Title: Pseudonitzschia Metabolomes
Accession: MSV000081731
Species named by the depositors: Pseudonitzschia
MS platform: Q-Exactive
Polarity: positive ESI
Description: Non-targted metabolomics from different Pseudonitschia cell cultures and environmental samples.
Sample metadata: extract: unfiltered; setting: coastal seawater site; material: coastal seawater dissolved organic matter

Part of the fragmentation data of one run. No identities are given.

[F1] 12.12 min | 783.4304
783.432[999]
555.222[511]
329.028[126]
288.998[23]
286.980[13]
273.180[56]
270.986[98]
198.966[24]

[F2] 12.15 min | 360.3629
360.363[999]
268.300[244]
91.054[397]

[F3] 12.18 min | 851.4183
783.431[999]
555.222[403]
385.177[20]
329.027[101]
273.180[26]
270.986[57]

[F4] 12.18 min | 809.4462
809.447[999]
650.580[11]
581.239[239]
555.223[325]
510.265[10]
489.491[8]
482.702[9]
329.028[161]
300.735[9]
299.196[45]
291.708[9]
288.996[20]
286.980[19]
273.179[12]
270.986[149]
198.965[15]
182.970[9]
149.021[8]

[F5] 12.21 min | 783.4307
783.431[999]
555.222[561]
329.028[186]
288.996[13]
286.981[13]
285.243[21]
273.180[79]
270.986[141]
198.965[22]

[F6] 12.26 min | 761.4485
761.449[82]
551.252[113]
535.434[999]
325.235[156]
285.243[31]

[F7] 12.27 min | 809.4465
809.447[999]
581.322[12]
581.236[237]
555.222[275]
502.387[7]
447.529[7]
329.028[179]
299.197[44]
288.996[33]
273.180[11]
270.987[85]
265.964[8]
198.966[14]
177.804[6]
177.202[8]
135.046[7]
131.026[7]

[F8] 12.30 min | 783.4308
783.432[999]
555.222[484]
329.028[128]
312.262[10]
311.259[12]
288.997[24]
286.982[13]
286.246[21]
285.242[13]
273.180[52]
270.986[112]

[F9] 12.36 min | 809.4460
809.446[999]
581.238[223]
555.222[286]
329.028[169]
299.195[34]
288.997[15]
286.981[10]
273.180[38]
270.985[120]

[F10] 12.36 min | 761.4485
761.445[69]
551.251[109]
535.434[999]
325.234[156]
285.243[53]
230.993[20]

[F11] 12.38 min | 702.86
430.914[41]
362.927[180]
294.940[31]
226.952[999]
158.964[519]
90.977[387]

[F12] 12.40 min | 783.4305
783.431[999]
555.222[581]
522.461[13]
329.028[162]
311.258[13]
288.997[33]
286.981[16]
273.181[57]
270.986[113]
198.965[13]

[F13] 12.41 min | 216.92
107.967[24]
90.977[293]
80.948[999]

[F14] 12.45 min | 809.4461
809.447[999]
772.275[9]
753.739[9]
581.239[202]
555.222[259]
457.710[8]
359.434[9]
329.028[160]
299.196[36]
288.994[17]
273.182[11]
270.986[122]
261.799[9]
228.977[14]
198.966[16]
187.178[9]
185.841[7]
168.956[10]
79.075[6]

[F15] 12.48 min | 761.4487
551.252[118]
535.434[999]
325.234[144]
285.242[24]
216.923[29]
90.977[26]

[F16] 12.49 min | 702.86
430.917[47]
362.927[189]
294.939[50]
226.952[999]
158.964[543]
90.977[386]

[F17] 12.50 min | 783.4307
783.431[999]
555.221[412]
522.459[10]
329.027[115]
311.260[10]
288.998[15]
273.181[50]
270.986[78]
228.977[10]
198.965[15]

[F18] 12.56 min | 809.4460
809.446[999]
606.372[15]
581.237[205]
555.223[285]
339.129[11]
329.028[169]
299.196[22]
288.997[25]
286.982[13]
270.986[99]
180.084[11]
168.955[15]
80.885[9]

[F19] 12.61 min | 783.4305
783.431[999]
641.717[13]
555.222[523]
329.028[148]
288.996[13]
286.983[12]
273.180[49]
270.986[107]
249.829[14]
198.966[21]

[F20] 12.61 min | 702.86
430.912[65]
362.927[196]
294.939[59]
226.952[999]
158.964[521]
90.977[389]

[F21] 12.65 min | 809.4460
809.447[999]
618.462[15]
581.238[240]
555.222[264]
329.028[187]
288.996[17]
286.981[17]
273.182[17]
270.988[116]
221.941[13]
198.964[16]

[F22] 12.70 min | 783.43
783.431[999]
735.113[14]
555.222[549]
329.028[162]
288.998[15]
285.240[13]
273.181[61]
270.986[100]
228.123[12]
198.965[20]
171.909[13]
106.997[12]

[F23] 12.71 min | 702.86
430.917[43]
362.927[166]
294.938[69]
226.952[999]
158.964[511]
90.977[386]

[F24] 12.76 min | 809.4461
809.446[999]
581.237[223]
555.223[256]
533.459[16]
442.833[16]
329.029[135]
299.194[21]
273.181[20]
270.987[100]
182.066[15]
168.954[18]

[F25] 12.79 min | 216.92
107.967[21]
90.977[288]
80.948[999]

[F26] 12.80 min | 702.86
430.914[52]
362.927[192]
294.940[50]
226.952[999]
158.964[547]
90.977[366]

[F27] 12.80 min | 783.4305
783.431[999]
781.083[15]
773.332[18]
692.988[17]
683.480[17]
612.593[16]
555.222[503]
530.989[17]
528.322[14]
329.028[188]
288.997[15]
273.181[61]
270.986[98]
171.077[13]
110.843[12]
80.948[14]

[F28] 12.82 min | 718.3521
718.351[426]
590.440[999]
572.433[37]
539.363[26]
509.291[25]
508.736[27]
484.975[28]
337.964[23]
334.236[339]
312.252[33]
257.259[24]
80.075[22]
76.040[21]

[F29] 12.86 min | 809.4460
809.447[999]
581.239[253]
555.222[264]
472.475[21]
329.029[151]
299.197[27]
270.987[113]
182.970[23]
161.893[19]

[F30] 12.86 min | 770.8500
430.915[120]
362.927[200]
294.937[51]
226.952[999]
158.964[551]
90.977[349]

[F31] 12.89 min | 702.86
430.915[51]
362.927[186]
294.939[57]
226.952[999]
158.964[525]
90.977[377]

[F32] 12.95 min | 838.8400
430.914[186]
362.927[295]
294.938[50]
226.952[999]
158.964[505]
90.977[308]

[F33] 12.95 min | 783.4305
783.430[999]
568.117[21]
555.221[616]
552.281[22]
542.431[18]
453.284[27]
409.840[20]
329.029[147]
284.879[19]
273.180[88]
270.986[114]
242.027[17]
215.014[19]
201.993[18]
198.965[25]
195.189[22]

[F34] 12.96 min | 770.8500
430.915[117]
362.926[220]
294.937[50]
226.952[999]
158.964[534]
90.977[346]

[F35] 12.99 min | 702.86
430.915[55]
362.927[193]
294.938[53]
226.952[999]
158.964[498]
90.977[383]

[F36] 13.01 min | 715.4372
647.450[999]
447.233[131]
285.180[248]
225.035[347]
90.977[92]

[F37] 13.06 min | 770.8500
430.915[104]
362.927[226]
294.940[36]
226.952[999]
158.964[511]
90.977[384]

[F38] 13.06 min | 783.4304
783.432[999]
555.222[495]
453.283[11]
329.028[134]
288.997[27]
286.982[13]
273.181[51]
270.986[85]
198.965[19]

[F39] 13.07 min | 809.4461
809.447[999]
803.598[20]
787.107[83]
786.775[24]
778.113[12]
762.259[17]
750.430[14]
741.419[56]
677.558[13]
581.238[162]
555.223[218]
526.562[11]
402.152[11]
334.959[12]
329.028[109]
286.982[15]
279.902[11]
273.179[15]
270.986[72]
226.951[76]
158.964[42]
90.977[63]

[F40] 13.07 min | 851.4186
783.431[999]
555.223[266]
329.029[80]
286.990[26]
273.180[21]
270.987[24]
226.952[79]
158.964[29]
90.977[46]

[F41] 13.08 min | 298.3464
298.347[999]
292.929[79]
274.951[119]
270.012[72]
256.936[52]
252.001[351]
251.926[162]
250.925[85]
246.996[99]
246.943[47]
233.991[255]
233.916[75]
232.916[50]
228.986[273]
216.969[54]
210.975[167]
150.014[508]
147.031[55]
132.004[106]
124.015[34]
122.019[69]
84.960[66]

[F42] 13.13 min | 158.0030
158.003[23]
148.019[25]
130.008[21]
125.002[999]
106.992[573]
97.008[422]
78.997[139]

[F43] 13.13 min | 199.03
188.973[41]
176.013[227]
158.003[498]
148.018[33]
130.008[26]
125.002[999]
106.992[545]
97.008[202]
78.997[59]

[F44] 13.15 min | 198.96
188.973[53]
176.013[226]
158.003[467]
148.018[35]
130.008[27]
125.002[999]
106.992[516]
97.008[207]
78.997[52]

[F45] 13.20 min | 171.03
148.019[999]
130.008[601]
120.024[483]
102.013[38]
97.008[793]
78.997[117]

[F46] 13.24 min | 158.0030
158.003[24]
148.018[21]
125.002[999]
106.992[577]
97.008[434]
78.997[148]

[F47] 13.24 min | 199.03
188.973[40]
176.013[240]
158.003[476]
148.018[32]
130.008[23]
125.002[999]
106.992[502]
97.008[202]
78.997[51]

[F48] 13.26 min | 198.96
188.973[47]
176.013[211]
158.003[439]
148.018[36]
130.008[25]
125.002[999]
106.992[483]
97.008[214]
78.997[50]

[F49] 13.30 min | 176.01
176.013[151]
166.029[73]
158.003[227]
148.019[88]
138.034[21]
130.008[29]
125.003[999]
106.992[393]
97.008[257]
78.997[47]

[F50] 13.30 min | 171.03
148.019[999]
130.008[592]
120.024[473]
102.013[37]
97.008[783]
78.997[115]

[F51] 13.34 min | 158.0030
158.003[22]
125.002[999]
106.992[562]
97.008[422]
78.997[137]

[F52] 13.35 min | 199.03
188.973[53]
176.013[258]
158.003[459]
148.018[30]
130.008[22]
125.002[999]
106.992[442]
97.008[190]
78.997[39]

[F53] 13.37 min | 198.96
196.962[22]
188.973[71]
176.013[259]
158.003[432]
148.018[29]
130.008[20]
125.002[999]
106.992[440]
97.008[203]
78.997[43]

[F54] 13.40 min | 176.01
176.013[157]
166.029[52]
158.003[240]
148.019[70]
130.008[26]
125.003[999]
106.992[407]
97.008[262]
78.997[50]

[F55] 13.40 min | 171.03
148.019[999]
130.008[568]
120.024[456]
102.013[33]
97.008[762]
78.997[97]

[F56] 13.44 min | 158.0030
158.003[23]
125.002[999]
106.992[552]
97.008[442]
78.997[139]

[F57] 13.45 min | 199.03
196.962[25]
188.973[79]
176.014[279]
158.003[460]
148.019[27]
125.003[999]
106.992[417]
97.008[186]
78.997[41]

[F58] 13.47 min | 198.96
196.962[30]
188.973[98]
176.014[287]
158.003[448]
148.019[27]
125.003[999]
106.992[407]
97.008[193]
78.997[40]

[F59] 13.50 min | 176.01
176.014[157]
166.029[37]
158.003[237]
148.019[60]
130.008[23]
125.003[999]
106.992[394]
97.008[260]
78.997[52]

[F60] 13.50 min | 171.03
148.019[999]
130.008[568]
120.024[445]
102.013[32]
97.008[735]
78.997[90]

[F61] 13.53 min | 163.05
163.046[562]
140.030[999]
139.982[129]
138.034[76]
122.019[76]
116.966[79]
97.008[23]

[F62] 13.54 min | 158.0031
158.003[22]
125.002[999]
106.992[508]
97.008[427]
78.997[109]

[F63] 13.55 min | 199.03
196.962[35]
188.973[115]
186.978[20]
176.014[287]
158.003[452]
148.019[24]
125.003[999]
106.992[411]
97.008[188]
78.997[36]
